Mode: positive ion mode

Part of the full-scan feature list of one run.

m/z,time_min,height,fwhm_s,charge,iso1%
1264.585,16.29,4.5e1,6,1,75
746.292,16.29,4.1e1,6,-,-
1261.566,16.30,1.2e2,6,-,-
702.287,16.30,1.2e2,9,-,-
717.288,16.30,1.1e2,6,1,51
711.287,16.30,1.0e2,7,-,-
613.749,16.30,7.3e1,5,2,67
726.293,16.30,6.8e1,5,-,-
751.164,16.30,6.7e1,7,-,-
676.283,16.30,5.7e1,9,-,-
613.067,16.30,4.4e1,3,-,-
1243.549,16.30,4.2e1,5,1,104
1281.589,16.30,4.2e1,6,-,-
320.145,16.30,3.4e1,5,-,-
699.294,16.30,1.2e2,3,-,-
714.311,16.30,1.2e2,4,-,-
728.294,16.30,1.1e2,6,-,-
741.284,16.30,1.1e2,6,1,57
1277.557,16.30,4.0e1,4,-,-
1309.544,16.30,3.7e1,3,-,-
1320.508,16.30,3.5e1,6,1,117
731.291,16.30,3.4e1,6,-,-
762.301,16.30,3.1e1,4,-,-
1819.879,16.30,3.1e1,4,-,-
1279.573,16.31,9.6e1,6,-,-
670.279,16.31,7.8e1,6,-,-
1231.579,16.31,7.2e1,7,-,-
730.305,16.31,7.1e1,7,-,-
614.455,16.31,6.4e1,5,2,51
749.168,16.31,5.5e1,7,-,-
710.295,16.32,1.3e2,6,-,-
728.285,16.32,1.2e2,6,1,73
1262.565,16.32,1.2e2,6,1,60
1228.566,16.32,1.0e2,6,-,-
663.306,16.32,9.7e1,4,-,-
716.323,16.32,8.0e1,5,-,-
721.283,16.32,7.5e1,8,-,-
389.133,16.32,7.5e1,9,-,-
677.271,16.32,7.1e1,3,-,-
1291.564,16.32,3.4e1,6,-,-
